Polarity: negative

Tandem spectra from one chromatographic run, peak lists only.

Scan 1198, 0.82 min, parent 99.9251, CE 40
mz,intensity
99.925,999
56.022,7

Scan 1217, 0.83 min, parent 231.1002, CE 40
mz,intensity
153.066,999
96.959,572
67.029,229
125.035,180
165.065,112
152.057,73
190.098,72
151.051,70
100.932,53
167.046,40

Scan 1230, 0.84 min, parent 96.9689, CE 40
mz,intensity
78.958,999
79.956,179

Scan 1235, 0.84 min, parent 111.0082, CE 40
mz,intensity
95.934,999
67.018,101
64.969,60

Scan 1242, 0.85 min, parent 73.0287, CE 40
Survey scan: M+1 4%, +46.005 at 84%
mz,intensity
73.028,999
72.993,13

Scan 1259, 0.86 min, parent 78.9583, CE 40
mz,intensity
63.961,999
78.958,145

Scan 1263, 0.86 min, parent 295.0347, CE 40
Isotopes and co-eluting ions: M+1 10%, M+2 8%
mz,intensity
128.035,999
117.019,73
295.036,48

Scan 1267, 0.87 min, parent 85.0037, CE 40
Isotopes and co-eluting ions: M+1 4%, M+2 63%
mz,intensity
85.003,999
57.993,53

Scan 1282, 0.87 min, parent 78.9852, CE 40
mz,intensity
63.961,999
78.985,157

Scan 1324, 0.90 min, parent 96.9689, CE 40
mz,intensity
78.958,999
79.957,179

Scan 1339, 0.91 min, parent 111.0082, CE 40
mz,intensity
95.934,999
67.018,165
111.006,153
64.969,57

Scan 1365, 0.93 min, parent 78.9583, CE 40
mz,intensity
63.961,999
78.958,249

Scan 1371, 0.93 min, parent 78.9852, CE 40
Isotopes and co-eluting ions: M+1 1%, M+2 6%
mz,intensity
63.961,999
78.985,155

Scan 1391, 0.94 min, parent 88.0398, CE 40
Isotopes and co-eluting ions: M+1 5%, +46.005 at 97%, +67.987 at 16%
mz,intensity
88.039,999
60.008,9
64.090,8

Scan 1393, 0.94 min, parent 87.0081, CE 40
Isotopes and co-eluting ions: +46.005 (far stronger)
mz,intensity
87.009,999
72.992,54

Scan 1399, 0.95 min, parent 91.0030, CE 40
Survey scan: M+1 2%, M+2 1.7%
mz,intensity
91.028,999
90.933,240

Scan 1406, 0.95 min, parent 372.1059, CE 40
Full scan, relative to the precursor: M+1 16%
mz,intensity
128.034,999

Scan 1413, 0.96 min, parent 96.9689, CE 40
mz,intensity
78.958,999
79.956,138

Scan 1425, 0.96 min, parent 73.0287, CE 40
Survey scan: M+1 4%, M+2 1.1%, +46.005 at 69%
mz,intensity
73.029,999
72.993,12

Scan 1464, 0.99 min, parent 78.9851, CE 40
mz,intensity
63.961,999
78.985,152

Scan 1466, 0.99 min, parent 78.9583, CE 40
mz,intensity
63.961,999
78.958,318

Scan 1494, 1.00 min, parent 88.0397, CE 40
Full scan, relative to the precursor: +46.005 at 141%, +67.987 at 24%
mz,intensity
88.039,999
88.003,26

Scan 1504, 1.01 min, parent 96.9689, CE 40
mz,intensity
78.958,999
79.956,150

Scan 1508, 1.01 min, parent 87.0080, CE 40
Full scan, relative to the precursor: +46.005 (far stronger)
mz,intensity
87.009,999
87.056,42

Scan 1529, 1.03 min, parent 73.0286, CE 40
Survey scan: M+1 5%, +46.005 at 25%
mz,intensity
73.028,999

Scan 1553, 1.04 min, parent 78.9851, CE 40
mz,intensity
63.961,999
78.985,154

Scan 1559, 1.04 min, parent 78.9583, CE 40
mz,intensity
63.961,999
78.958,280

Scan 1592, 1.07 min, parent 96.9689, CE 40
mz,intensity
78.958,999
79.957,136

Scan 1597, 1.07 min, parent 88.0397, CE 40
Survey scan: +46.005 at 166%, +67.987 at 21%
mz,intensity
88.039,999
71.012,12

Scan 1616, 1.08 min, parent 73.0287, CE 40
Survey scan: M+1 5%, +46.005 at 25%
mz,intensity
73.028,999
72.992,6

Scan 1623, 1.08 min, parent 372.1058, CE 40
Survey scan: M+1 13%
mz,intensity
128.035,999

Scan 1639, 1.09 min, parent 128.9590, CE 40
mz,intensity
85.029,999
82.029,803
84.045,409
101.024,241

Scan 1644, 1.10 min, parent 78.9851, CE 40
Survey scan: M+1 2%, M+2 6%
mz,intensity
63.961,999
78.985,158

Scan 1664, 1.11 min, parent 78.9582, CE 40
mz,intensity
63.961,999
78.958,393

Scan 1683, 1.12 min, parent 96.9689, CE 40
mz,intensity
78.958,999
79.957,112

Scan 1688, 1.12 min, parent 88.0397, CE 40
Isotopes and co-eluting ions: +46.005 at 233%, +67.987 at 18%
mz,intensity
88.040,999
87.924,37
88.003,31

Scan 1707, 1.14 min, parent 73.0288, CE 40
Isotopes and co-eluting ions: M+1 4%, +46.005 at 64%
mz,intensity
73.029,999
72.992,9

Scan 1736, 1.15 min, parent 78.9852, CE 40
mz,intensity
63.961,999
78.985,154

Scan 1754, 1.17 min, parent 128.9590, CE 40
mz,intensity
82.029,999
85.029,902
84.044,570

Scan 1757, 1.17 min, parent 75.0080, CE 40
mz,intensity
75.008,999
72.992,49

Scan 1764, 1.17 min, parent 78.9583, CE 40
mz,intensity
63.961,999
78.958,647

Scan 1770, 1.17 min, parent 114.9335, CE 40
mz,intensity
114.933,999
97.930,190
71.013,51
68.995,25

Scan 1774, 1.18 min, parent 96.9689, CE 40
mz,intensity
78.958,999
79.957,92

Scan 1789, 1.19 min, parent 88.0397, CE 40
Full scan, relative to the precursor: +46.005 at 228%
mz,intensity
88.039,999
87.925,26
88.003,18

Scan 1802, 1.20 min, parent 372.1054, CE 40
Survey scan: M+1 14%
mz,intensity
128.034,999

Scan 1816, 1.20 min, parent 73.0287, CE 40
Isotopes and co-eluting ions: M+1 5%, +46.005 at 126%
mz,intensity
73.029,999
72.993,18

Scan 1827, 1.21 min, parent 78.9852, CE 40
mz,intensity
63.961,999
78.985,155

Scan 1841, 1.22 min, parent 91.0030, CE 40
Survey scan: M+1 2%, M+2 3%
mz,intensity
80.682,999
68.145,964
57.100,940

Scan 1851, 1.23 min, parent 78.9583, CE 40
mz,intensity
63.961,999
78.958,869

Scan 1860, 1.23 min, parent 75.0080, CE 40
mz,intensity
75.008,999
72.992,54

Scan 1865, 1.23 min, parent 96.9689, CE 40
mz,intensity
78.958,999
79.957,77
